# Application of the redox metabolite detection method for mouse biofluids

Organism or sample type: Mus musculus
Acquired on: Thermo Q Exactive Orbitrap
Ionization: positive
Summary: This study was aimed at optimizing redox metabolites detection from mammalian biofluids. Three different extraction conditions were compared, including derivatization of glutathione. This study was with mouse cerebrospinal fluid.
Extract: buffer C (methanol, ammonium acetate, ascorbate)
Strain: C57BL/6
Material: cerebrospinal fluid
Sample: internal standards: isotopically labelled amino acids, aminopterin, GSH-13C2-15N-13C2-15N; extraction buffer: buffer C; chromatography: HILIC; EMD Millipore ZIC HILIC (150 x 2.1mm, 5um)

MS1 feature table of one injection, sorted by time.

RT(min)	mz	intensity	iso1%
7.51	362.211	3.3e4	-
7.51	257.026	2.7e4	-
7.51	133.061	2.5e4	-
7.51	125.107	2.2e4	-
7.51	194.113	2.0e4	-
7.51	284.294	2.0e4	-
7.51	227.200	1.9e4	-
7.51	452.394	1.8e4	-
7.53	123.044	7.1e4	-
7.53	119.049	3.9e4	-
7.53	201.050	3.3e4	-
7.53	175.058	3.2e4	-
7.53	143.040	3.1e4	-
7.53	448.349	2.9e4	-
7.53	236.072	2.7e4	-
7.53	101.023	2.4e4	-
7.56	173.081	4.6e4	-
7.56	225.196	2.7e4	-
7.56	333.299	2.0e4	-
7.56	168.138	1.9e4	-
7.56	180.102	1.4e4	-
7.58	241.154	6.8e4	-
7.58	251.988	6.5e4	-
7.58	197.975	6.4e4	-
7.58	239.128	2.7e4	-
7.58	118.065	2.2e4	-
7.58	121.065	2.0e4	-
7.58	200.201	1.8e4	-
7.61	449.038	7.6e4	-
7.61	663.046	2.4e4	-
7.61	271.023	2.2e4	-
7.61	120.089	2.2e4	-
7.61	468.032	1.8e4	-
7.61	195.138	1.7e4	-
7.63	296.072	2.9e4	-
7.63	277.103	2.3e4	-
7.63	180.044	1.7e4	-
7.63	215.066	1.6e4	-
7.68	218.987	4.9e4	-
7.68	277.040	4.1e4	-
7.68	157.170	2.5e4	-
7.68	279.180	1.9e4	-
7.71	98.984	4.4e4	-
7.71	143.081	3.1e4	-
7.71	254.024	2.7e4	-
7.71	180.069	2.3e4	-
7.71	126.895	2.3e4	-
7.71	550.217	2.2e4	-
7.71	141.066	2.2e4	-
7.71	99.055	2.2e4	-
7.71	231.170	2.0e4	-
7.71	87.044	1.8e4	-
7.71	220.199	1.7e4	-
7.71	336.105	1.5e4	-
7.73	139.018	7.2e4	-
7.73	307.065	5.7e4	-
7.73	164.055	3.7e4	-
7.73	170.964	2.7e4	-
7.73	278.268	2.5e4	-
7.73	154.134	2.3e4	-
7.73	410.186	1.8e4	-
7.76	161.092	7.9e4	-
7.76	146.081	7.4e4	-
7.76	236.076	3.1e4	-
7.76	708.487	2.7e4	-
7.76	145.170	2.5e4	-
7.76	608.041	2.4e4	-
7.76	289.055	2.3e4	-
7.76	400.033	2.0e4	-
7.76	416.010	2.0e4	-
7.76	394.029	1.9e4	-
7.78	185.153	3.7e4	-
7.78	207.061	3.5e4	-
7.78	233.063	3.3e4	-
7.78	215.035	2.9e4	-
7.78	189.051	2.3e4	-
7.78	274.103	2.2e4	-
7.78	137.096	2.2e4	-
7.78	156.102	1.9e4	-
7.81	229.154	4.0e4	-
7.81	338.341	2.0e4	-
7.83	354.083	5.6e4	-
7.83	488.300	4.6e4	-
7.83	546.463	3.0e4	-
7.83	341.155	2.8e4	-
7.83	472.339	2.7e4	-
7.83	656.580	2.5e4	-
7.83	311.980	2.3e4	-
7.83	314.146	2.0e4	-
7.83	238.180	1.7e4	-
7.83	262.165	1.5e4	-
7.86	312.976	7.7e4	-
7.86	250.029	4.0e4	-
7.86	359.039	3.7e4	-
7.86	334.053	3.2e4	-
7.86	317.149	2.7e4	-
7.86	200.023	2.6e4	-
7.86	181.122	2.6e4	-
7.86	493.407	2.5e4	-
7.86	128.034	2.4e4	-
7.86	193.159	2.3e4	-
7.86	198.112	2.3e4	-
7.86	260.076	2.2e4	-
7.86	277.237	1.7e4	-
7.86	186.076	1.5e4	-
7.88	249.108	6.6e4	-
7.88	609.025	3.0e4	-
7.88	155.154	2.5e4	-
7.88	405.299	2.4e4	-
7.88	154.086	2.4e4	-
7.88	398.130	2.2e4	-
7.88	191.128	1.9e4	-
7.91	389.000	5.1e4	-
7.91	410.991	4.0e4	-
7.91	381.021	3.3e4	-
7.91	308.279	3.1e4	-
7.91	575.013	3.0e4	-
7.91	180.159	2.6e4	-
7.91	230.066	1.9e4	-
7.93	224.977	7.1e4	-
7.93	155.010	5.1e4	-
7.93	124.897	2.0e4	-
7.93	373.022	1.9e4	-
7.96	155.045	4.2e4	-
7.96	173.092	2.9e4	-
7.96	580.322	2.8e4	-
7.96	228.035	2.2e4	-
7.96	170.129	2.2e4	-
7.96	438.985	2.1e4	-
7.96	244.118	2.0e4	-
7.96	408.368	1.8e4	-
7.96	180.102	1.8e4	-
7.96	476.198	1.8e4	-
7.96	224.113	1.8e4	-
7.96	621.438	1.7e4	-
7.96	214.253	1.7e4	-
7.96	116.016	1.7e4	-
7.96	361.221	1.6e4	-
7.96	278.247	1.5e4	-
7.98	339.264	6.8e4	-
7.98	146.117	4.5e4	-
7.98	535.264	2.8e4	-
7.98	296.097	2.4e4	-
7.98	157.086	2.3e4	-
7.98	170.117	2.3e4	-
7.98	158.118	2.2e4	-
7.98	128.071	2.2e4	-
7.98	118.050	2.1e4	-
7.98	408.179	2.1e4	-
7.98	248.076	2.0e4	-
7.98	420.996	1.8e4	-
8.01	137.035	8.1e4	-
8.01	581.030	5.6e4	-
8.01	211.019	4.3e4	-
8.01	263.024	2.5e4	-
8.01	209.041	2.4e4	-
8.01	116.107	2.2e4	-
8.01	559.036	2.1e4	-
8.01	154.134	2.1e4	-
8.01	195.138	1.8e4	-
8.03	279.118	4.2e4	-
8.03	331.044	3.9e4	-
8.03	361.005	3.6e4	-
8.03	326.088	3.5e4	-
8.03	182.033	2.7e4	-
8.03	159.157	2.5e4	-
8.03	159.065	1.8e4	-
8.03	106.086	1.8e4	-
8.03	220.133	1.7e4	-
8.06	255.118	5.6e4	-
8.06	553.035	2.4e4	-
8.06	168.138	2.1e4	-
8.08	711.069	7.7e4	-
8.08	367.021	6.3e4	-
8.08	338.050	6.0e4	-
8.08	284.981	5.3e4	-
8.08	298.093	3.2e4	-
8.08	154.043	3.1e4	-
8.08	115.957	2.6e4	-
8.08	197.090	2.4e4	-
8.08	216.018	2.2e4	-
8.08	144.102	2.2e4	-
8.11	715.063	7.7e4	-
8.11	717.059	4.9e4	-
8.11	709.071	4.9e4	-
8.11	340.047	4.4e4	-
8.11	303.049	3.1e4	-
8.11	336.052	3.1e4	-
8.11	446.053	3.0e4	-
8.11	285.046	2.9e4	-
8.11	444.056	2.7e4	-
8.11	177.043	2.7e4	-
8.11	326.125	2.3e4	-
8.11	74.099	2.2e4	-
8.11	247.226	2.2e4	-
8.11	325.031	1.7e4	-
8.13	263.000	7.2e4	-
8.13	179.040	2.8e4	-
8.13	247.057	2.6e4	-
8.13	317.032	2.5e4	-
